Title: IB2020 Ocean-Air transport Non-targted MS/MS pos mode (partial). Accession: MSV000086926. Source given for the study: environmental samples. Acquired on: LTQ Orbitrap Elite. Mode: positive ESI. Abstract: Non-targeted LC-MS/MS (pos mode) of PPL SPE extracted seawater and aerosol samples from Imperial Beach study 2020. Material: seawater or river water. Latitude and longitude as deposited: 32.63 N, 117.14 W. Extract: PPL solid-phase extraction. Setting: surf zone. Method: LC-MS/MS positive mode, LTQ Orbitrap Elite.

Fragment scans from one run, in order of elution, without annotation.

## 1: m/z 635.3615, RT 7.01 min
635.3595; 100

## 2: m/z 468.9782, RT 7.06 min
169.0129; 6
174.0674; 12
175.0750; 5
176.0786; 1
186.0156; 2
193.1586; 1
300.9713; 1
324.0628; 1
326.9505; 1
342.0731; 1
468.9772; 100

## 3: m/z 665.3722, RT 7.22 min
665.3698; 100

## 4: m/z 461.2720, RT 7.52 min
460.2560; 20
461.2700; 100

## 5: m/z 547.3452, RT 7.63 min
547.3049; 100

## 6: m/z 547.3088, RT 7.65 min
547.3057; 100

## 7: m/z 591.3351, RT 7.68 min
519.3137; 1
591.3326; 100

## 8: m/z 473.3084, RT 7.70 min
95.0854; 1
109.0644; 1
133.1009; 1
135.0801; 2
135.1168; 1
137.0958; 1
149.0962; 2
161.1326; 1
171.1169; 1
175.1117; 1
189.1276; 1
191.1056; 1
203.1068; 1
281.1519; 1
345.1670; 1
441.1891; 1
455.2383; 2
473.3090; 100

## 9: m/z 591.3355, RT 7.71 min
519.3120; 2
591.3290; 100

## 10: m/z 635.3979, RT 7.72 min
635.3593; 100

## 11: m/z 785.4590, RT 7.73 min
64.9198; 4
80.8704; 4
184.0733; 6
191.1451; 4
198.1615; 4
217.7699; 5
255.9123; 4
323.3845; 4
448.4817; 4
596.1232; 4
657.3682; 4
671.3963; 7
689.4074; 13
707.4240; 38
725.4346; 100
761.9837; 4
767.4501; 16
785.4577; 98

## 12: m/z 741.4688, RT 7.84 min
131.0247; 1
244.2840; 1
246.8449; 1
253.3161; 1
288.2036; 1
347.9107; 1
390.0939; 1
412.6502; 1
432.4850; 1
475.2523; 1
504.4644; 1
528.3246; 1
565.6618; 1
624.7272; 1
663.4301; 3
681.4453; 13
682.4476; 1
741.4678; 100

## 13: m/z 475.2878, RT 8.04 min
331.1715; 2
475.2847; 100

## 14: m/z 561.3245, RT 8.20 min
561.3233; 100

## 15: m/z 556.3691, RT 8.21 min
60.9267; 4
65.0440; 4
151.0839; 4
203.8270; 4
257.1739; 100
300.0972; 4
339.1407; 4
414.1079; 4
501.0009; 4
520.3590; 4

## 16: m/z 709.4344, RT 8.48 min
51.0348; 3
65.0217; 4
73.9297; 3
79.0541; 3
105.8753; 4
112.0221; 4
121.1008; 8
125.1428; 4
229.1195; 4
286.6951; 6
476.1209; 5
559.7192; 5
575.8225; 4
709.4382; 100

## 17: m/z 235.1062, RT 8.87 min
111.0534; 22
151.0389; 55
152.0421; 2
235.1060; 100

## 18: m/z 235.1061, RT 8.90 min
111.0533; 17
151.0387; 45
152.0419; 1
235.1057; 100

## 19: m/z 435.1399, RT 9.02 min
107.0857; 1
112.1118; 4
123.0808; 1
135.0809; 2
145.1014; 1
187.1125; 1
243.0474; 4
257.0624; 3
369.0836; 2
371.0974; 3
389.1065; 15
394.1112; 11
407.1177; 39
412.1231; 100
417.2781; 1
430.1339; 63
431.1544; 1
435.1404; 15

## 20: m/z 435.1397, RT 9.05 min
95.0850; 2
98.9838; 6
109.1007; 2
121.1007; 1
203.1062; 1
210.9497; 2
243.0477; 2
257.0617; 2
351.0696; 2
369.0803; 2
371.0953; 3
389.1068; 18
394.1111; 12
407.1176; 46
412.1230; 100
430.1339; 57
431.1510; 2
435.1417; 15

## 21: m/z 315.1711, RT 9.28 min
114.9610; 4
115.9673; 2
116.9735; 2
153.1021; 4
154.1082; 52
155.1119; 4
170.0854; 93
171.0889; 7
181.0864; 2
186.1646; 4
283.1143; 1
315.1706; 100

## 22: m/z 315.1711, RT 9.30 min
114.9609; 3
115.9673; 1
116.9735; 1
153.1020; 3
154.1082; 36
155.1116; 2
169.0790; 1
170.0853; 69
171.0888; 3
181.0863; 2
186.1645; 3
283.1141; 2
315.1704; 100

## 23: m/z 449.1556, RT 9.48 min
145.1001; 2
149.0957; 1
159.1168; 1
243.0469; 2
257.0622; 3
271.0792; 2
283.1144; 1
365.0859; 2
383.0964; 4
385.1110; 3
403.1220; 21
408.1264; 11
413.2863; 1
421.1331; 69
426.1383; 100
444.1488; 66
445.1677; 1
449.1544; 17

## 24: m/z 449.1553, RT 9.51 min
109.1010; 2
133.1012; 1
145.1012; 2
243.0462; 2
257.0620; 2
271.0780; 2
365.0866; 2
383.0968; 3
385.1104; 2
403.1223; 20
408.1264; 11
413.2877; 3
421.1331; 64
426.1385; 100
431.0697; 4
444.1491; 65
445.1692; 2
449.1541; 18

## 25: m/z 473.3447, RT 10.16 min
473.2846; 15
473.3430; 100

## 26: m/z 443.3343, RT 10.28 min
124.9994; 1
443.3329; 100

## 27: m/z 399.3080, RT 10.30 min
231.0629; 1
399.3116; 100

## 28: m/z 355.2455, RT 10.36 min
355.2458; 100
355.2813; 26

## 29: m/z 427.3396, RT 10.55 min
89.0591; 1
124.9997; 1
133.0854; 1
231.0617; 1
427.3429; 100

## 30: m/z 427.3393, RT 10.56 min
426.2895; 5
427.2995; 17
427.3414; 100

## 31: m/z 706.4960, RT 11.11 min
71.0856; 2
85.1013; 3
182.8377; 2
184.0737; 2
327.0789; 9
328.0800; 7
353.1811; 2
439.2032; 11
453.2167; 10
454.2218; 13
495.2645; 100
551.3263; 88
579.3549; 5
580.3610; 11
597.4489; 2
607.3898; 25
663.4459; 3
706.5019; 5

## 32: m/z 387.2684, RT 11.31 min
95.0854; 2
105.0700; 2
109.0648; 2
119.0856; 2
123.0798; 3
175.1487; 3
193.1012; 3
221.0967; 3
261.1267; 5
273.1274; 2
275.1447; 3
289.1586; 5
295.2050; 2
299.1803; 2
303.1732; 4
371.2353; 5
372.2422; 2
387.2668; 100

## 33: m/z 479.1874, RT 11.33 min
191.0362; 17
246.0909; 17
247.0985; 11
260.1066; 48
261.1142; 29
274.1221; 64
275.1300; 23
288.1371; 13
315.1614; 9
316.1686; 22
327.0548; 12
339.0550; 10
395.1182; 11
451.1643; 46
456.1696; 34
469.1736; 9
474.1808; 100
479.1821; 13

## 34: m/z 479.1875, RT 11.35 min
191.0362; 14
246.0908; 26
247.0990; 15
260.1065; 52
261.1143; 27
274.1221; 49
275.1300; 18
288.1374; 14
315.1616; 11
316.1688; 23
327.0556; 12
339.0549; 13
341.0701; 11
395.1188; 13
451.1647; 54
456.1700; 30
474.1808; 100
479.1859; 14

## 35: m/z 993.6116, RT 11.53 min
53.0351; 2
123.0040; 2
157.9272; 2
313.2372; 11
362.7194; 3
385.1757; 4
481.2756; 17
535.3233; 15
536.3184; 2
554.4654; 4
570.6204; 2
681.3837; 11
728.9852; 2
735.4124; 7
822.0380; 2
881.4684; 3
920.1389; 3
993.6076; 100

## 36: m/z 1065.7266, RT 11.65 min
62.0115; 1
76.0073; 1
129.0947; 1
129.1036; 1
154.9818; 1
221.1130; 1
307.2072; 1
341.6758; 1
587.1068; 1
623.0031; 1
859.2490; 1
892.1759; 1
1065.7217; 100

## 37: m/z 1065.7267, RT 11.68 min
56.0646; 2
71.9089; 2
89.0007; 2
142.9621; 2
173.9844; 2
186.8732; 2
240.2756; 2
278.2902; 2
301.7475; 2
356.0244; 2
370.2648; 2
373.1117; 2
393.0414; 2
431.2887; 2
523.3437; 2
594.6493; 2
983.2925; 2
1065.7216; 100

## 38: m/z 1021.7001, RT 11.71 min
53.8955; 1
84.9782; 1
88.9124; 1
320.2646; 1
356.8541; 1
418.2113; 1
497.5186; 1
573.9838; 1
605.3636; 1
605.4529; 1
773.0472; 1
844.9607; 1
891.2405; 1
1000.0165; 1
1021.6971; 100

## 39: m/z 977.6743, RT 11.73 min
977.6713; 100
977.8417; 4
977.9209; 4

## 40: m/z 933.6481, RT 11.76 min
933.6458; 100
933.8015; 5
933.8784; 4

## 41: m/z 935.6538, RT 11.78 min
681.3417; 1
935.6512; 100

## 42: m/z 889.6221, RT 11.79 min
889.6199; 100
889.7675; 4
889.8369; 4

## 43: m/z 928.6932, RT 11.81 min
50.0573; 5
52.0053; 7
58.9519; 6
62.8841; 6
83.9934; 6
124.0689; 6
138.1167; 7
227.1995; 100
246.0961; 10
347.7536; 7
389.7590; 7
405.4227; 7
549.2724; 7
692.1520; 7
783.9041; 7
893.6181; 12
921.5328; 8

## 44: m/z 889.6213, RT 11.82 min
889.6188; 100
889.8364; 3

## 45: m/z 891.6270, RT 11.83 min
54.9076; 2
64.9540; 2
72.0866; 2
98.0140; 2
103.9605; 2
111.0269; 2
153.1556; 2
213.0259; 2
235.8586; 2
248.1282; 2
270.2004; 3
383.0479; 2
490.5668; 2
578.6464; 2
700.0078; 2
891.6245; 100

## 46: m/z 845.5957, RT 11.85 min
845.5931; 100
845.7300; 5
845.7946; 4

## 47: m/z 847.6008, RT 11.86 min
845.5927; 70
847.5988; 100

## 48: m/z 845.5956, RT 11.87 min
845.5923; 100
845.7933; 3

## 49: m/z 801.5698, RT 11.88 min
801.5668; 100

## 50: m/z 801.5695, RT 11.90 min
801.5673; 100
801.6932; 4
801.7528; 3

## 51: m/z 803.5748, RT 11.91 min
801.5664; 21
803.5723; 100

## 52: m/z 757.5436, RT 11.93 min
757.5414; 100

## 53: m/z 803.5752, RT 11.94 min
69.0447; 12
77.1034; 4
118.8587; 4
127.1189; 4
155.1672; 4
155.9803; 5
163.9487; 4
227.2011; 8
228.7593; 4
270.7094; 4
566.4314; 4
571.3674; 5
576.0624; 4
603.4069; 4
775.8401; 4
803.5741; 100

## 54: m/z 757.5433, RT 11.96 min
757.5416; 100

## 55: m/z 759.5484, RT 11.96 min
758.5438; 100
758.6628; 4
758.7138; 3
759.5464; 63
759.6648; 2
759.7166; 2

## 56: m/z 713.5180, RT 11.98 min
713.5164; 100

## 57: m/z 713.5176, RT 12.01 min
713.5151; 100

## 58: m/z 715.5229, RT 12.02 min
714.5185; 65
714.6246; 2
715.5214; 100
715.6783; 3

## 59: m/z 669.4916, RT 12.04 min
669.4891; 100

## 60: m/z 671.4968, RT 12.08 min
470.3131; 1
671.4958; 100

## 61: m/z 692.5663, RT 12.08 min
132.8823; 4
138.8272; 4
139.8969; 4
180.0764; 5
195.2110; 4
220.8620; 4
227.1997; 100
241.2163; 5
247.2553; 4
263.9415; 4
327.0745; 5
373.7095; 4
384.3268; 4
439.2030; 5
471.0919; 4
492.0889; 4
566.3471; 5

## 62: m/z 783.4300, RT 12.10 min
230.9931; 1
270.9851; 10
273.1793; 9
288.9960; 2
307.2243; 1
329.0264; 5
453.2792; 1
555.2189; 100
556.2222; 20
783.4265; 45

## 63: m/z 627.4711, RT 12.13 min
626.4667; 73
627.4694; 100

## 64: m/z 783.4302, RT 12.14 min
230.9910; 2
270.9849; 11
273.1793; 9
288.9966; 2
307.2206; 1
329.0273; 5
453.2802; 2
555.2189; 100
556.2219; 18
783.4261; 48

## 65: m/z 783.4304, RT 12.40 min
158.8467; 1
178.8054; 1
220.0854; 1
229.8180; 1
230.9933; 2
270.9855; 11
273.1792; 9
288.9954; 2
309.7022; 1
312.2601; 2
324.9796; 1
329.0261; 6
385.1251; 1
453.2755; 1
500.0497; 1
555.2188; 100
556.2204; 2
783.4269; 53

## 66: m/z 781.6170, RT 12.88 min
53.9343; 3
65.8914; 3
153.8206; 3
251.1614; 3
258.9090; 4
287.1217; 3
292.2256; 4
302.8710; 3
325.2356; 5
327.8099; 3
362.0767; 3
398.3054; 5
481.2849; 4
481.3481; 100
530.4845; 3
555.3996; 22
756.4374; 3
781.6152; 95

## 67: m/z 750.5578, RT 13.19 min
57.0690; 1
71.0841; 5
85.0996; 5
227.1998; 7
241.2143; 3
255.2310; 8
269.2461; 3
283.2629; 4
327.0406; 1
327.0768; 31
453.2173; 81
460.0359; 1
469.2791; 3
579.3571; 100
705.4968; 50

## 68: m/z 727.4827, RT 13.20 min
727.4799; 100
727.5909; 3
727.6395; 3

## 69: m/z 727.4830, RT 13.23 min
727.4804; 100
727.5917; 3
727.6399; 3

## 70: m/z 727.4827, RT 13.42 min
727.4800; 100
727.6398; 3

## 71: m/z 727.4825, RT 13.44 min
727.4800; 100

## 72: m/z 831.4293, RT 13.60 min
96.8773; 2
131.1119; 2
181.1796; 2
224.7468; 2
230.9919; 3
270.9849; 22
273.1776; 9
288.9955; 4
321.1779; 13
329.0255; 12
334.0942; 2
365.3720; 2
555.2187; 100
556.2195; 2
603.2182; 62
607.6371; 2
615.2858; 2
831.4254; 62

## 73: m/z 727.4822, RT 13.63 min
642.3735; 1
727.4795; 100

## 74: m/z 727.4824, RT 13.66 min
641.3704; 1
727.4792; 100
